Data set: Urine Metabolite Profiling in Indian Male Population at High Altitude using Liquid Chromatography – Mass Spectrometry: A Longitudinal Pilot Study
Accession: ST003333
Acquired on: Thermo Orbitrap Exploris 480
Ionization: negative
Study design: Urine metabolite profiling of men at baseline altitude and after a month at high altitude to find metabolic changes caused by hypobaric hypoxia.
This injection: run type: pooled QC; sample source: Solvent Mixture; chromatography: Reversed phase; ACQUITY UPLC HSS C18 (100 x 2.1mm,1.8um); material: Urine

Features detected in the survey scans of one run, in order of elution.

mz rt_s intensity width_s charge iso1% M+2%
413.1073 393 6.6e6 4 - - -
453.1750 393 5.8e6 5 - - -
167.0707 393 5.1e6 4 - - -
243.0323 393 4.4e6 6 - - -
165.0550 393 4.0e6 4 - - -
297.0063 393 3.3e6 4 - - -
344.1159 393 3.0e6 10 - - -
319.1306 393 2.6e6 4 - - -
451.1228 393 2.2e6 7 - - -
374.1886 393 2.1e6 19 - - -
506.2222 393 2.0e6 6 - - -
477.1753 394 8.5e6 5 1 17 -
273.0064 394 8.4e6 5 - - -
313.1645 394 7.4e6 14 - - -
258.1337 394 5.9e6 9 - - -
493.1002 394 5.4e6 5 - - -
551.2115 394 5.3e6 3 - - -
392.1810 394 4.0e6 6 - - -
269.1020 394 3.1e6 5 - - -
329.1594 394 3.0e6 15 - - -
384.0743 394 2.8e6 4 - - -
271.0271 394 2.7e6 7 - - -
343.1206 394 2.3e6 5 - - -
723.3052 394 2.2e6 10 - - -
373.0947 394 1.8e6 5 - - -
397.1124 395 1.5e7 6 1 20 -
303.1073 395 1.2e7 4 - - -
255.1228 395 8.6e6 6 - - -
227.1280 395 8.3e6 19 - - -
446.1843 395 7.5e6 8 - - -
162.0224 395 5.9e6 7 - - -
496.2169 395 4.2e6 4 - - -
281.0227 395 3.5e6 5 - - -
493.2272 395 2.6e6 6 - - -
745.2901 395 1.9e6 9 - - -
747.3050 395 1.8e6 5 - - -
387.2008 396 1.6e7 6 1 23 -
407.1906 396 1.5e7 5 1 23 -
271.1540 396 1.4e7 6 1 15 -
269.1384 396 1.1e7 8 - - -
571.1471 396 1.1e7 6 1 22 -
419.1543 396 6.1e6 7 - - -
229.1072 396 5.3e6 10 - - -
275.0585 396 5.1e6 5 - - -
308.1525 396 4.5e6 4 - - -
370.0765 396 4.1e6 4 - - -
245.1020 396 3.9e6 8 - - -
393.2114 396 3.5e6 14 - - -
461.1647 396 3.1e6 10 - - -
415.1592 396 2.6e6 15 - - -
318.1368 396 2.3e6 9 - - -
569.0949 396 2.1e6 5 - - -
487.1915 396 1.9e6 4 - - -
139.0760 396 1.9e6 5 - - -
327.1437 396 1.8e6 23 - - -
153.0916 397 1.4e7 5 - - -
477.2322 397 9.2e6 4 - - -
295.0812 397 6.0e6 4 - - -
388.1419 397 4.7e6 6 - - -
277.1070 397 3.8e6 4 - - -
485.1468 397 3.5e6 4 - - -
283.0847 397 3.0e6 4 - - -
405.2112 397 2.6e6 29 - - -
231.1228 398 1.6e7 6 - - -
141.0917 398 1.4e7 8 1 9 -
359.1696 398 1.1e7 18 - - -
499.2165 398 9.3e6 4 - - -
229.1436 398 8.4e6 6 - - -
390.1576 398 7.9e6 5 - - -
216.1233 398 7.7e6 4 - - -
399.1644 398 7.3e6 12 - - -
496.1807 398 6.5e6 5 - - -
387.1280 398 6.4e6 12 - - -
199.0063 398 5.7e6 4 - - -
299.1125 398 5.5e6 4 - - -
407.1366 398 4.7e6 5 - - -
330.1910 398 4.2e6 6 - - -
409.1700 398 4.0e6 4 - - -
471.1489 398 3.7e6 9 - - -
310.0742 398 2.8e6 4 - - -
843.3262 398 2.5e6 12 - - -
361.1853 399 1.3e7 28 1 23 -
414.1939 399 1.1e7 4 - - -
175.0969 399 1.0e7 4 - - -
333.1543 399 8.8e6 9 - - -
317.1131 399 7.6e6 5 - - -
167.0343 399 7.4e6 4 - - -
437.1437 399 7.2e6 4 - - -
281.1383 399 5.7e6 5 - - -
413.1437 399 5.7e6 5 - - -
239.0915 399 4.5e6 10 - - -
369.1540 399 4.3e6 10 - - -
889.3677 399 3.6e6 4 - - -
903.3471 399 3.4e6 4 - - -
331.0845 399 3.0e6 4 - - -
376.1783 399 2.5e6 11 - - -
151.0759 399 2.3e6 9 - - -
331.1751 399 2.1e6 8 - - -
235.1001 399 2.0e6 5 - - -
821.3057 399 1.8e6 6 - - -
